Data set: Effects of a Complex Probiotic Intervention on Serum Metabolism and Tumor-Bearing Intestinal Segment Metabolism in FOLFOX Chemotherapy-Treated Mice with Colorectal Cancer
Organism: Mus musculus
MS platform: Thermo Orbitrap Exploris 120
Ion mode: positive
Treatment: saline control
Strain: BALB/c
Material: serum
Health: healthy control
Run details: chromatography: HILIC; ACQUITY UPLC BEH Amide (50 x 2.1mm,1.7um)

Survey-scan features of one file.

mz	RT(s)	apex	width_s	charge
74.097	7	1.6e7	5	-
255.065	14	9.7e6	3	-
134.060	15	1.1e7	3	-
702.214	15	4.9e7	2	-
628.195	15	4.5e7	2	1
663.454	15	3.7e7	3	1
680.481	15	2.8e7	4	1
704.213	15	2.4e7	2	1
554.176	15	2.2e7	2	1
445.368	15	2.0e7	2	1
736.543	15	1.6e7	2	-
371.101	15	1.4e7	2	1
536.166	15	1.2e7	3	1
708.512	15	1.0e7	2	1
610.184	15	9.1e6	3	1
944.771	15	8.8e6	3	1
684.203	15	4.5e6	3	1
445.120	15	3.9e6	2	-
918.755	15	3.7e6	3	1
914.780	15	3.2e6	3	-
429.373	16	6.2e7	3	-
369.352	16	4.4e7	3	1
430.379	16	4.4e7	3	1
896.770	16	3.7e7	3	1
636.557	16	3.4e7	3	1
898.785	16	3.2e7	3	1
634.541	16	2.8e7	3	1
872.770	16	2.4e7	3	1
74.096	16	2.1e7	8	-
446.399	16	1.9e7	3	-
920.770	16	1.5e7	3	1
610.541	16	1.2e7	3	-
638.572	16	1.2e7	3	-
894.755	16	1.1e7	3	1
658.541	16	1.0e7	3	1
870.755	16	1.0e7	3	1
922.784	16	1.0e7	3	1
561.140	16	9.4e6	2	-
946.785	16	9.3e6	3	1
682.541	16	9.2e6	3	1
684.556	16	7.5e6	3	-
660.556	16	5.7e6	3	-
690.620	16	3.9e6	3	-
655.315	16	3.4e6	3	-
338.342	17	1.6e8	3	-
282.279	17	8.7e7	2	-
352.321	17	2.4e7	2	-
393.286	17	2.4e7	2	-
354.337	17	2.3e7	4	-
336.326	17	2.2e7	2	-
226.180	17	5.0e6	3	-
228.196	17	4.9e6	5	-
415.212	17	3.3e8	3	1
460.270	17	8.8e7	3	-
280.264	17	2.5e7	4	-
294.243	17	1.0e7	3	-
397.201	17	4.7e6	2	-
278.248	17	4.7e6	4	-
340.269	18	6.0e6	3	-
370.280	18	3.1e6	2	-
758.569	19	1.4e9	2	1
786.600	19	7.9e8	2	1
782.569	19	6.1e8	2	1
810.600	19	4.3e8	2	1
806.569	19	3.8e8	2	1
784.583	19	3.1e8	2	1
834.600	19	1.2e8	2	1
734.569	19	4.6e7	3	1
832.584	19	4.4e7	2	1
772.584	19	4.2e7	2	1
800.616	19	1.8e7	3	1
90.067	19	1.8e7	2	-
796.584	19	1.7e7	2	1
89.619	19	1.6e7	2	-
87.512	19	1.6e7	3	-
768.590	19	1.5e7	2	1
756.553	19	1.5e7	2	1
794.605	19	1.4e7	2	1
766.574	19	1.4e7	2	1
87.064	19	1.3e7	2	-
830.568	19	1.0e7	2	1
792.590	19	1.0e7	2	1
746.605	19	1.0e7	5	1
818.605	19	7.9e6	2	1
820.584	19	7.8e6	2	1
89.731	19	7.7e6	2	-
796.621	19	7.5e6	2	1
824.615	19	6.9e6	2	1
84.622	19	5.7e6	2	-
744.590	19	5.4e6	4	1
744.553	19	5.3e6	2	1
87.288	19	5.1e6	2	-
92.734	19	4.9e6	2	-
748.528	19	4.7e6	4	1
318.300	19	4.6e6	3	-
732.553	19	4.6e6	2	1
778.573	19	4.4e6	3	1
184.073	19	4.3e6	2	-
776.559	19	4.2e6	3	1
820.624	19	3.9e6	2	1
